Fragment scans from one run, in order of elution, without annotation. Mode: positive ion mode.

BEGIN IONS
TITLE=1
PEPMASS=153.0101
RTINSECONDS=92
78.9965 44
97.0076 100
101.0135 19
104.9938 20
108.9890 22
110.0199 12
118.0155 20
132.0130 18
140.9811 33
141.0180 33
END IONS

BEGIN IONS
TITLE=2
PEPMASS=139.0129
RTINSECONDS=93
78.9959 43
79.0195 20
88.9924 10
97.0063 100
99.0071 9
100.9942 16
104.9579 10
122.9710 14
127.0120 13
136.8232 31
END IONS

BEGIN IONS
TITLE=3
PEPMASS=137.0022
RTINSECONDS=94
77.9875 39
86.0037 12
86.9937 44
87.9998 13
95.0085 100
95.9987 55
104.0146 38
105.0176 9
116.0073 9
126.0125 8
END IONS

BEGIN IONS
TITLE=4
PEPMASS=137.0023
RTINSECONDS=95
77.9865 19
86.0037 39
86.9910 56
87.9992 31
90.0023 9
95.0084 80
95.9989 100
104.0142 30
118.9490 14
118.9909 14
END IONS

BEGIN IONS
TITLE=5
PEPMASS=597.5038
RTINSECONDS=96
136.9738 19
154.9853 10
451.4924 11
507.4937 11
519.4882 17
520.0039 8
528.4977 100
528.9961 28
545.9550 10
545.9909 10
END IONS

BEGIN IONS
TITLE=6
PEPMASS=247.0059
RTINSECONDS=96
125.0003 21
143.0113 53
143.9820 22
153.8949 24
159.0073 100
168.9187 31
168.9923 27
171.9046 37
186.9281 73
187.0022 84
END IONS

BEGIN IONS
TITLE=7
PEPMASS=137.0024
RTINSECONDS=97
86.9926 85
87.9284 11
88.0000 14
95.0088 81
95.9982 100
97.0041 15
104.0154 61
105.0060 8
107.9879 11
116.0064 16
END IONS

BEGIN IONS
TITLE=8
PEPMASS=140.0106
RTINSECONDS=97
78.9976 25
88.9876 14
97.0085 59
98.0153 12
99.0032 100
107.0042 13
109.9624 12
119.0158 14
123.9782 13
124.9638 28
END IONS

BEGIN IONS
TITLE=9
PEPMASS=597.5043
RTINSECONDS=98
136.9724 14
155.9361 11
498.4983 11
528.4955 100
529.0032 12
537.5049 11
538.5074 17
545.4954 12
545.9542 15
565.9632 27
END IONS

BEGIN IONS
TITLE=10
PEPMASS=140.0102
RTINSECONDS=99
78.9916 30
90.9824 18
97.0075 100
99.0038 35
102.0013 16
109.9774 13
110.0116 13
124.9653 53
125.9706 16
126.9982 18
END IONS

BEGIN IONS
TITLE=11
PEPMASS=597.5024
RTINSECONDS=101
136.9760 13
152.9535 8
154.9837 11
321.9326 12
442.4911 10
507.5065 18
519.4849 12
519.9984 9
528.4965 100
529.0029 23
END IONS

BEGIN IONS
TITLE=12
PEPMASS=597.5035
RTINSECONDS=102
154.9871 8
170.9569 10
395.4850 11
431.9412 9
442.4862 12
451.4923 10
507.4923 9
519.5006 24
528.4980 100
529.0021 13
END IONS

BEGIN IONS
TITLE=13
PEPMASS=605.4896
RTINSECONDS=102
152.9466 44
155.9318 11
170.9589 100
188.9701 10
545.4881 64
545.9915 12
546.4882 10
565.9680 10
566.4813 11
575.4901 12
END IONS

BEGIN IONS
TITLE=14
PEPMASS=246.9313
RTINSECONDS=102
125.0012 26
140.9946 17
143.0112 61
143.9844 36
153.8931 24
159.0070 100
168.9903 23
171.9035 35
186.9277 64
187.0018 56
END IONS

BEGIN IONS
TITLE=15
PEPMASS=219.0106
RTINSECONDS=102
99.0035 13
122.9818 7
140.9956 30
143.9838 82
157.0093 11
158.9548 9
159.0069 100
185.9664 9
201.0001 7
219.0108 17
END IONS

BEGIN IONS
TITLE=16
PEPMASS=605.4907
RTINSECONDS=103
152.9466 85
155.9362 22
170.9580 100
171.9582 21
188.9689 24
247.9334 16
489.4828 11
545.4874 84
545.9877 31
566.4798 11
END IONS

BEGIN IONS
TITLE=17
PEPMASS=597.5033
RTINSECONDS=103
95.0126 11
136.9760 7
154.9853 9
268.9263 7
519.4913 24
528.4963 100
528.9982 25
529.4911 8
537.5079 12
565.9575 10
END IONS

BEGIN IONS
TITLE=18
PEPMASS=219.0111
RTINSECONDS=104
99.0029 12
122.9855 10
140.9953 13
142.9798 7
143.9283 7
143.9843 43
157.0102 9
158.9592 8
159.0074 100
219.0095 26
END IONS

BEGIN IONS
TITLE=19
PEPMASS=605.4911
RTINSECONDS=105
95.0112 12
152.9472 43
155.9322 30
168.9625 10
170.9571 85
188.9691 15
536.4835 21
545.4903 100
545.9936 20
575.4935 19
END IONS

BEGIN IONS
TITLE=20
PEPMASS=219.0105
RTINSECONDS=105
99.0015 4
122.9825 5
125.9742 10
134.9534 4
140.9970 16
143.9831 40
152.9698 6
159.0069 100
200.9973 4
219.0087 8
END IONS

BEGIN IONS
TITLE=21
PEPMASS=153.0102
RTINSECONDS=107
78.9977 37
97.0079 100
101.0148 44
104.9952 18
108.9908 21
109.0125 18
123.0092 46
139.0025 18
140.9791 34
141.0166 40
END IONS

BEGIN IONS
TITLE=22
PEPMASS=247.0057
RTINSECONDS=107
125.0022 26
140.9959 31
143.0115 46
143.9825 37
159.0070 100
168.9187 49
168.9921 43
171.9034 59
186.9276 73
187.0011 97
END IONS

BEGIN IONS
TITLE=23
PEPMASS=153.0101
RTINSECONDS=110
78.9952 51
97.0076 100
101.0146 58
104.9942 28
110.0196 14
118.0153 25
122.9706 24
139.0030 15
140.9776 35
141.0191 47
END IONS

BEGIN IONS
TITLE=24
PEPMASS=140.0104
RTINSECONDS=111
78.9940 41
88.9902 24
95.9977 12
97.0066 100
99.0012 86
100.9939 12
109.9800 13
119.0150 26
124.9981 11
127.9532 11
END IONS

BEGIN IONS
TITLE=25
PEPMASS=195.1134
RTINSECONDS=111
70.0634 16
78.9942 4
96.9987 4
98.0606 78
106.9908 4
123.0080 13
154.0757 4
166.9970 5
185.0067 9
195.1134 100
END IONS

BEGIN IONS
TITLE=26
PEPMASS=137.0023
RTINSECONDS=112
77.9874 18
78.9920 10
86.0026 43
86.9928 79
87.9989 8
95.0094 100
95.9986 46
100.0020 7
104.0145 57
116.0054 18
END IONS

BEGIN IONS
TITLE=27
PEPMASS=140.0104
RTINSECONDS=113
77.9852 17
78.9985 24
90.9889 12
97.0058 100
99.0039 23
106.9596 20
108.9723 12
122.9705 26
125.0017 15
125.0318 14
END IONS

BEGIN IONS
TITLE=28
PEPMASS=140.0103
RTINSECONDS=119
78.9921 13
80.9918 15
87.9909 10
88.9921 13
97.0070 82
99.0035 100
101.9936 14
110.0100 19
125.9748 18
126.9756 12
END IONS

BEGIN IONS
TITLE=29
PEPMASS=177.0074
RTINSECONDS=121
86.0031 27
86.9960 14
95.0093 100
96.0036 25
97.0046 10
104.0146 55
108.9947 14
116.0057 26
117.0042 13
125.0127 12
END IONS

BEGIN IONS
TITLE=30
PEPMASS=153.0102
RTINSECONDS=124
78.9965 45
79.0224 12
97.0069 100
101.0165 12
104.9961 12
108.9902 35
118.0177 15
123.0102 19
140.9776 21
141.9877 21
END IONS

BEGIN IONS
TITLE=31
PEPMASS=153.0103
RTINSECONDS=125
78.9962 30
97.0077 100
101.0135 16
104.9941 12
108.9902 13
109.0135 17
110.0192 14
118.0167 20
123.0073 14
140.9802 21
END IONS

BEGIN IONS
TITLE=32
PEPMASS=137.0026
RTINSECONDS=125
76.9968 9
77.9868 11
86.0041 13
86.9926 86
95.0088 100
95.9957 49
97.0039 8
104.0146 36
116.0052 21
125.0068 7
END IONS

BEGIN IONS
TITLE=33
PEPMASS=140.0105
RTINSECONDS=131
78.9960 23
80.9904 36
90.9820 19
97.0071 100
99.0002 29
106.9609 18
108.9984 19
119.0162 23
124.9651 24
125.0037 17
END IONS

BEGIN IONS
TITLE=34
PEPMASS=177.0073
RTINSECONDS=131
86.0034 40
86.9942 18
87.9976 11
95.0091 100
96.0053 25
104.0144 51
116.0050 32
117.0036 13
125.0101 11
147.0058 14
END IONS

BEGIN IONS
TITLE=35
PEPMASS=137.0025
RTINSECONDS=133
77.9860 31
86.0037 54
86.9920 59
95.0089 100
95.9990 69
97.0047 13
99.0022 6
104.0140 34
116.0049 18
125.0105 12
END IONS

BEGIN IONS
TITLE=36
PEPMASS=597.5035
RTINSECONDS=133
181.0108 24
234.9938 22
419.1536 20
473.1815 39
474.1880 15
507.4995 14
519.4966 18
520.2088 14
528.5010 100
528.9979 30
END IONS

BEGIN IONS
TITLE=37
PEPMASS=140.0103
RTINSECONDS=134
78.9960 60
80.9917 50
89.9926 13
97.0073 100
97.9906 26
99.0041 73
101.9269 14
117.0159 24
124.9636 24
125.9728 16
END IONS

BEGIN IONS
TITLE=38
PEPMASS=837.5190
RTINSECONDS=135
85.0257 9
109.1009 6
121.0994 8
147.1170 23
149.1346 6
161.1346 6
203.1794 100
204.1846 9
221.1911 63
401.2632 8
END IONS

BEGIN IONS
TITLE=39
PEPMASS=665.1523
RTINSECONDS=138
83.0489 100
227.0902 22
245.0994 25
323.0382 23
347.0332 21
389.0524 30
401.0514 30
485.0906 55
503.1099 52
665.1577 26
END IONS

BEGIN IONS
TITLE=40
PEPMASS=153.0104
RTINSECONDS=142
78.9966 47
79.0207 21
97.0081 100
101.0135 32
104.9957 24
110.0184 32
118.0165 28
123.0077 22
140.9791 43
141.9853 11
END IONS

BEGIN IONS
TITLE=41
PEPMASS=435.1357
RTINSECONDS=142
98.9751 30
175.1054 22
219.0186 41
227.0889 33
237.0274 80
241.0679 24
279.0267 33
361.0792 57
362.0893 23
435.1371 100
END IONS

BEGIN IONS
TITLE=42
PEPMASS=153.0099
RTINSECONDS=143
78.9965 36
79.0200 22
97.0087 100
104.9969 22
106.9738 18
109.0107 22
123.0040 15
140.9787 50
141.0190 43
141.9882 30
END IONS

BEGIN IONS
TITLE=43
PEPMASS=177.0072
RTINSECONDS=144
86.0037 34
86.9924 15
95.0094 100
96.0059 33
97.0041 12
104.0142 44
116.0059 33
117.0044 19
118.0009 12
146.0075 12
END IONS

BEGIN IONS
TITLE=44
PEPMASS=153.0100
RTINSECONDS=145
78.9974 80
97.0065 100
104.9996 15
109.0083 43
110.0200 21
118.0179 19
123.0083 25
140.9806 63
141.0185 46
141.9899 21
END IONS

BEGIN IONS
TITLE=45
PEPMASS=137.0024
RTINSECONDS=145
76.9956 6
77.9874 23
80.0108 6
86.0040 17
86.9933 45
95.0095 100
95.9992 52
104.0138 41
116.0065 15
125.0131 4
END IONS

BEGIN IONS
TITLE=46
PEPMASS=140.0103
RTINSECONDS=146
78.9964 33
80.9925 14
88.9931 33
97.0052 44
99.0027 100
115.0179 14
118.9967 14
122.9907 11
124.9688 32
125.9723 14
END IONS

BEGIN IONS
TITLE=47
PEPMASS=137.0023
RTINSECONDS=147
77.9875 39
86.0037 19
86.9931 100
87.9924 12
95.0092 96
95.9985 61
97.0053 14
104.0149 58
116.0071 19
125.0097 12
END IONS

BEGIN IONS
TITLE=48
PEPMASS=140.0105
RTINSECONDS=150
79.0009 15
80.9922 54
93.9750 21
97.0098 100
99.0044 92
110.0102 24
117.0034 19
122.9712 12
124.9645 64
125.9759 16
END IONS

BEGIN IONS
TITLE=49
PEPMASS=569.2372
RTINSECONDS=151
107.0861 55
128.9854 71
165.0081 51
176.9991 63
189.0082 97
249.0143 64
279.0379 57
309.0322 100
327.0412 61
531.2483 88
END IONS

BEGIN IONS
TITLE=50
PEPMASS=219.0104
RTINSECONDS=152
78.9926 12
122.9858 9
140.9982 30
143.9319 15
143.9846 33
145.9803 8
159.0065 100
161.0052 10
200.9964 8
219.0105 13
END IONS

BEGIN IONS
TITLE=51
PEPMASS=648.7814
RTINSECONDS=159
189.0072 52
249.0297 46
267.0382 33
339.0635 31
363.0610 27
381.0733 81
464.1102 100
570.7703 62
571.2729 55
609.7795 24
END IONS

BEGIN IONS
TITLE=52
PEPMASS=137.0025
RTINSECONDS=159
77.9872 36
86.0028 30
86.9933 53
87.9308 6
95.0085 100
95.9976 44
97.0038 16
104.0134 37
118.9944 6
125.0109 12
END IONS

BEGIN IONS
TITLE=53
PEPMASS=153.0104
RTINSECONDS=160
78.9969 30
79.0188 29
92.0102 20
97.0062 100
101.0135 17
104.9965 21
118.0179 28
123.0107 37
141.0162 46
141.9895 33
END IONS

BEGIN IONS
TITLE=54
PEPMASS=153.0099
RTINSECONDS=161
78.9964 74
92.0081 10
97.0075 100
101.0141 14
104.9930 11
108.9944 16
118.0187 19
123.0078 31
123.9784 11
140.9804 25
END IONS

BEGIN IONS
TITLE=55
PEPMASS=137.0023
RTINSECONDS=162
77.9871 20
86.0028 39
86.9924 65
87.9947 11
95.0095 100
95.9989 57
97.0087 9
104.0149 45
116.0069 17
125.0116 9
END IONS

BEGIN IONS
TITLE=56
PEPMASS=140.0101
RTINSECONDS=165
97.0074 71
99.0034 100
108.0936 10
111.9750 21
117.0147 10
118.0216 15
122.9833 18
124.9667 39
131.9986 20
136.9822 10
END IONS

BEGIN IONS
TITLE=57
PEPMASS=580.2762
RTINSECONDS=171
185.1329 29
213.1277 22
268.1700 31
300.1968 41
314.1770 65
342.1697 23
346.2022 34
360.1812 100
392.2072 31
580.2753 19
END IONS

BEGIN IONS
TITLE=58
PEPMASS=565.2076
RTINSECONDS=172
119.0484 32
133.0291 52
137.0618 62
151.0425 20
167.0701 100
181.0491 29
191.0694 63
279.1079 20
296.1007 20
565.2086 73
END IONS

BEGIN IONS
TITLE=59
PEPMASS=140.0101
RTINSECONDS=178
78.9983 54
80.9909 40
97.0085 97
99.0029 52
101.0026 30
117.0097 71
124.9644 100
124.9933 32
131.9935 31
134.9926 42
END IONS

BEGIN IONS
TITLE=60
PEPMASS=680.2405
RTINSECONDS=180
354.1390 80
372.1447 71
373.1460 21
386.1671 21
390.1629 54
404.1782 66
422.1898 25
602.2325 100
603.2336 23
620.2451 86
END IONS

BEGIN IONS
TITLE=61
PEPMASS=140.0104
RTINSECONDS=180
78.9960 31
80.9922 20
88.9863 29
97.0068 53
99.0028 100
105.0032 17
105.9953 22
106.9551 44
109.9596 23
117.0159 34
END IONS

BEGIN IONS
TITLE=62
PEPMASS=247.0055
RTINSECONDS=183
143.0128 48
143.9841 20
153.8951 27
159.0070 100
168.9162 22
168.9927 44
171.9042 59
186.9273 46
187.0026 73
189.9160 17
END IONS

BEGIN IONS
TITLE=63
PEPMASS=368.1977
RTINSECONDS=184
130.0647 25
139.0872 18
155.0809 16
157.0772 20
158.0605 28
175.0860 21
179.0815 16
185.0714 10
282.1259 84
300.1347 100
END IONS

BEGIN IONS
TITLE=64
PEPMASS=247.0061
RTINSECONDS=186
90.9033 23
125.0006 21
143.0121 74
143.9837 65
153.8932 34
159.0076 100
168.9175 37
171.9050 61
186.9275 89
187.0021 86
END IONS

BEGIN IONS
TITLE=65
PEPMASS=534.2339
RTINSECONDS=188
185.1312 44
187.1507 60
213.1247 50
217.1602 65
268.1725 32
300.1971 100
314.1765 73
346.2036 36
360.1829 90
534.2362 38
END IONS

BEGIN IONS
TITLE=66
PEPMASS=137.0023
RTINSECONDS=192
77.9883 13
86.0021 8
86.0159 6
86.9928 56
95.0092 100
95.9990 51
104.0137 47
116.0037 6
118.9433 5
125.0114 18
END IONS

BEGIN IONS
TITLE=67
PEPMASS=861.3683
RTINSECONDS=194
165.0553 18
205.0733 49
206.0787 9
218.0814 11
337.1317 14
338.1398 100
339.1426 21
380.1506 82
381.1552 16
439.1886 18
END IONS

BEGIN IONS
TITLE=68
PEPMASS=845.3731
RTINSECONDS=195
125.0721 43
165.0559 30
338.1631 16
381.1806 100
382.1848 15
423.1899 86
424.2021 27
458.1576 14
461.1514 13
461.1895 13
END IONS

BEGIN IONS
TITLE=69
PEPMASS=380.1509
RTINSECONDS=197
133.0646 6
189.0559 13
190.0511 33
204.0682 25
205.0744 100
218.0821 22
337.1308 22
338.1408 98
339.1409 8
380.1535 21
END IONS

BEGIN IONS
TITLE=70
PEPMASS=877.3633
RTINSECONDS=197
165.0553 21
205.0724 48
206.0784 12
218.0815 12
337.1336 15
338.1395 100
339.1424 19
380.1507 66
381.1541 20
439.1889 17
END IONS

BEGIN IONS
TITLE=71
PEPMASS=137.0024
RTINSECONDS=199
76.9971 10
77.9869 11
86.0021 27
86.9935 100
90.0027 7
95.0092 85
95.9985 41
104.0145 38
105.0040 8
125.0079 7
END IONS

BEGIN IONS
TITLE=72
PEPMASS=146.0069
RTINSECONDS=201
70.9579 33
77.9863 28
86.9890 45
95.0093 100
95.9975 45
104.0153 94
106.9994 27
116.0061 54
122.9699 22
134.9274 22
END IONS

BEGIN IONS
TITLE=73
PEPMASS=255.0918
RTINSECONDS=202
95.0101 72
104.0153 25
116.0054 51
125.0112 45
171.0776 57
180.0836 76
189.0886 58
210.0845 100
213.0812 26
225.0907 29
END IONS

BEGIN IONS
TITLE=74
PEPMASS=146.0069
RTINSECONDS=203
72.9268 36
77.9797 24
86.0038 96
86.9935 100
90.9463 87
95.0088 99
102.9279 23
119.9386 25
123.9264 33
125.0081 40
END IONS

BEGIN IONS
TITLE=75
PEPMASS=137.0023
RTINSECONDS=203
77.0211 4
77.9875 14
85.9761 4
86.0035 22
86.9921 89
88.9892 4
95.0083 100
95.9984 76
104.0146 43
116.0076 10
END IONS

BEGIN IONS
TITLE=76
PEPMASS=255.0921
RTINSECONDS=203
86.0014 21
95.0099 59
134.9789 53
152.9924 22
171.0020 24
176.9083 26
180.0840 48
189.0880 64
210.0852 100
225.0898 36
END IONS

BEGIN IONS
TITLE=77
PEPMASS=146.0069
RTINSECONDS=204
72.9353 29
77.9880 50
86.0022 17
86.9931 26
90.9464 23
95.0077 100
96.0001 25
96.9984 27
104.0100 19
125.9587 14
END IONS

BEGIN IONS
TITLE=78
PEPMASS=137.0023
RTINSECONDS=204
77.9870 29
86.0033 25
86.9925 100
95.0091 96
95.9990 58
97.0057 12
104.0149 76
107.0004 10
116.0072 39
125.0106 11
END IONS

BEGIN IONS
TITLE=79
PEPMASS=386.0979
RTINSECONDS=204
79.0199 100
104.0156 27
134.9989 25
152.9451 43
154.9856 39
170.9545 45
188.9646 30
230.9663 31
241.0421 23
308.9761 32
END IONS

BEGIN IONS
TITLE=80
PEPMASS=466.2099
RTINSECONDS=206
165.0555 63
189.0536 17
204.0657 49
205.0729 75
206.0817 12
218.0815 34
364.1528 16
365.1605 100
366.1657 37
407.1741 20
END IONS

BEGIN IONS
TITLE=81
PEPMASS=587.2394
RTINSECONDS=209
165.0534 100
189.0553 38
204.0686 51
205.0735 77
206.0804 88
218.0800 88
219.0885 59
486.1866 52
487.2003 38
528.2018 51
END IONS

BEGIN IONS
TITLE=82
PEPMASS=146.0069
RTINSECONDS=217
72.9363 42
77.9871 56
86.0051 33
86.9865 27
95.0074 100
95.9980 27
98.9877 19
125.0096 20
134.9230 26
136.9189 19
END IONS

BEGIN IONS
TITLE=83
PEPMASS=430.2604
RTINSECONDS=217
93.0704 5
121.0645 7
135.0804 11
154.0499 6
204.1055 5
256.1685 3
274.1817 24
292.1911 100
293.1939 15
430.2621 16
END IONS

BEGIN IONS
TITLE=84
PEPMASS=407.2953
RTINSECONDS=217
185.1043 13
221.1372 15
245.1304 23
257.1297 13
259.1467 18
272.1501 14
287.1805 42
305.1873 20
371.2649 18
389.2872 100
END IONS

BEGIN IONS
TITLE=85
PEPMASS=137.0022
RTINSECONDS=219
74.0126 8
77.9863 15
86.0021 20
86.9925 100
95.0086 66
95.9980 62
104.0136 55
105.0111 6
116.0069 35
125.0126 10
END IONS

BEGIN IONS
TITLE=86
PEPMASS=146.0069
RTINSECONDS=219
77.9873 36
86.0027 14
86.9927 26
95.0096 100
95.9983 61
104.0157 16
116.0023 12
134.9189 18
136.9156 14
138.9822 15
END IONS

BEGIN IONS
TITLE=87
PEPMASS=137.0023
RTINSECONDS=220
77.9878 24
86.0005 24
86.9932 77
87.9300 9
95.0083 100
95.9969 86
97.0035 14
104.0140 76
116.0039 35
125.0126 20
END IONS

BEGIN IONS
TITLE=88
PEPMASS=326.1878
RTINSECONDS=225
97.0068 12
185.0753 12
197.0748 12
198.0648 15
226.1082 13
228.0789 13
242.1323 11
254.0859 11
256.1400 13
326.1889 100
END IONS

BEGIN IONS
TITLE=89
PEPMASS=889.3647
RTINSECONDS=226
165.0548 100
205.0749 52
206.0822 40
218.0813 55
729.2862 81
730.2872 49
771.3015 74
772.2985 30
788.3243 41
830.3334 38
END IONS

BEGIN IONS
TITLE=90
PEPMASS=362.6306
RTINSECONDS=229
79.0214 69
93.0663 49
134.9744 26
172.1261 26
231.0566 31
283.2629 33
286.0806 28
304.1239 38
322.1372 57
354.1317 100
END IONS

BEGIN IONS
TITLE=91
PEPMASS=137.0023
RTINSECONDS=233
77.9875 20
86.0017 15
86.9933 44
91.9836 10
95.0079 49
95.9978 100
97.0033 20
104.0127 59
116.0044 12
125.0122 13
END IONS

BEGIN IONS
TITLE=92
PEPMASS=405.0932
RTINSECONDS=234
79.0195 9
95.0495 6
116.9672 7
152.0643 9
157.0130 6
233.0331 15
251.0474 16
306.2889 8
327.0822 100
328.0771 7
END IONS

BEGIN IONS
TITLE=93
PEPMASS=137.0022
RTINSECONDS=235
77.9880 41
86.0054 32
86.9935 42
87.0755 6
95.0064 59
95.9974 100
97.0028 5
104.0181 33
108.0108 5
116.0080 6
END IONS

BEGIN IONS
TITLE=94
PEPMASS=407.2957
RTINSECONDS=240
231.1194 24
232.1259 22
245.1351 25
259.1490 23
271.1468 26
272.1559 24
287.1804 25
289.1954 26
371.2754 49
389.2858 100
END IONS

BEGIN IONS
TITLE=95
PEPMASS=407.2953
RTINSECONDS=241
243.1168 30
245.1332 36
258.1386 32
261.1644 34
272.1546 41
287.1794 59
289.1959 33
305.1957 37
371.2753 58
389.2845 100
END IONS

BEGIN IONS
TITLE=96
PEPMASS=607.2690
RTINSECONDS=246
227.0710 73
438.1519 22
479.1478 29
480.1601 16
505.1649 22
521.1990 100
522.2051 27
533.1986 17
538.2021 30
539.2107 25
END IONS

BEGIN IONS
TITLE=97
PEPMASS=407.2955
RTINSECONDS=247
217.0985 20
244.1289 29
247.1512 30
259.1473 21
261.1625 18
272.1611 20
287.1780 41
289.1953 17
371.2694 36
389.2856 100
END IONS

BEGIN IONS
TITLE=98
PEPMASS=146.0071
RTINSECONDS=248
77.9866 40
86.0014 54
87.9288 20
90.9475 20
95.0087 100
96.0006 36
104.0143 46
104.0652 25
119.9044 21
136.9211 18
END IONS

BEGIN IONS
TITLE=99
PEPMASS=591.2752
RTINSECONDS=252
227.0724 17
295.1346 21
360.1832 12
455.1493 17
466.1447 18
467.1523 100
468.1529 28
522.2068 19
523.2152 25
591.2750 25
END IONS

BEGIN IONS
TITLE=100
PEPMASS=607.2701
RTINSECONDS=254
225.0899 37
227.0677 39
241.0848 28
253.0861 86
269.1194 36
281.1168 75
491.1487 39
505.1736 32
533.1970 100
535.2125 43
END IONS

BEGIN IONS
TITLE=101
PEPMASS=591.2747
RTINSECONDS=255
227.0702 44
241.0882 10
295.1327 18
455.1494 15
467.1511 100
468.1530 24
522.2068 18
523.2137 35
535.2155 32
536.2172 11
END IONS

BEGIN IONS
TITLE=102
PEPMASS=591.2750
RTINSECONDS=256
227.0702 39
295.1331 17
455.1524 14
466.1408 12
467.1524 100
468.1531 31
522.2062 17
523.2126 35
535.2142 35
536.2195 13
END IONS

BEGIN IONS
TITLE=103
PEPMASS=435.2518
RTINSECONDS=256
234.1058 3
294.1242 10
304.6871 3
339.6925 4
359.2364 100
360.2381 25
361.2491 7
403.1682 5
403.2264 42
435.2528 87
END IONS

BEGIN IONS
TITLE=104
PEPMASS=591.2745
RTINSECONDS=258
227.0709 34
241.0826 10
266.0880 7
295.1334 10
454.1429 14
467.1494 100
468.1564 18
522.2053 17
523.2117 18
535.2098 23
END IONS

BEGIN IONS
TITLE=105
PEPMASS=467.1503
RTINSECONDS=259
199.0750 5
227.0717 20
241.0854 14
242.0884 6
311.2960 15
368.3518 20
451.1206 7
452.1287 22
453.1319 5
467.1519 100
END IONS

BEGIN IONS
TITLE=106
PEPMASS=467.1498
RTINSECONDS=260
102.0900 8
199.0813 10
227.0688 12
241.0878 20
311.2975 26
368.3548 30
439.1499 9
451.1077 7
452.1273 20
467.1520 100
END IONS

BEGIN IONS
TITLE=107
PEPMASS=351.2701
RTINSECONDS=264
91.0519 21
135.0812 22
158.1143 36
159.1160 22
209.1353 29
213.1645 32
225.1621 22
271.2003 25
333.2558 28
351.2702 100
END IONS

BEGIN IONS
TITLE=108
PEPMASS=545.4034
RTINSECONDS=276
163.1572 1
173.1556 1
219.1761 1
270.9665 1
271.1634 1
331.2986 1
349.1828 1
528.4724 1
529.4899 1
545.4066 100
END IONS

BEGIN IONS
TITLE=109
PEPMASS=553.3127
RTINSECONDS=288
225.0406 7
251.0475 100
252.0493 8
307.1118 56
308.1146 10
363.1726 66
364.1745 14
419.2390 58
420.2400 7
475.3008 28
END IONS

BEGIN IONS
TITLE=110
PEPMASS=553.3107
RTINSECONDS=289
225.0403 9
251.0472 100
252.0533 6
307.1107 48
308.1071 6
363.1727 81
364.1811 17
419.2409 52
420.2374 15
475.3034 24
END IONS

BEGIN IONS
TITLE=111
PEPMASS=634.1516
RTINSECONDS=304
167.0557 1
227.0554 1
288.0052 1
302.0622 2
358.0758 1
375.0998 2
376.0989 1
432.9894 1
555.4636 1
634.1544 100
END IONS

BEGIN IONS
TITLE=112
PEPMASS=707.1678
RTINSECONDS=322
91.0578 1
168.0569 1
225.0475 1
226.0632 1
287.0061 2
288.0139 1
357.0621 1
358.0730 1
371.1576 1
707.1724 100
END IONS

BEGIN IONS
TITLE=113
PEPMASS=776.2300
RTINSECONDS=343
91.0569 29
167.0564 38
223.0674 51
225.0425 79
285.0114 57
299.0636 100
355.0699 100
359.0263 30
371.1026 39
429.0889 32
END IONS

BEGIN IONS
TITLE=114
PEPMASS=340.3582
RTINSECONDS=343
84.9579 4
88.0746 5
95.0867 4
102.0891 3
103.9361 3
116.1075 6
247.0608 3
261.8990 3
298.3042 3
340.3574 100
END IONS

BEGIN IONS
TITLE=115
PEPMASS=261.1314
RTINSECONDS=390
133.0696 4
137.0550 5
145.0576 9
156.9581 6
170.9992 10
180.9904 10
189.0028 7
194.0126 18
233.8994 8
261.1338 100
END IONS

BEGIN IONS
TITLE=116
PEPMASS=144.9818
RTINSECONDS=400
80.9412 6
94.9422 6
98.9500 7
103.9507 12
121.9656 100
131.9616 18
END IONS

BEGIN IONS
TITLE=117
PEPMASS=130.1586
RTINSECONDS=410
115.9658 12
130.1589 100
END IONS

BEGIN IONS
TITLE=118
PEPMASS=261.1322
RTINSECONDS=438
109.0579 7
123.0811 6
133.0654 6
137.9531 7
161.0956 10
164.0690 6
180.9921 7
220.8702 8
256.8913 6
261.1318 100
END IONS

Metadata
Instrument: Maxis II HD Bruker q-TOF
Run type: standard
Dataset: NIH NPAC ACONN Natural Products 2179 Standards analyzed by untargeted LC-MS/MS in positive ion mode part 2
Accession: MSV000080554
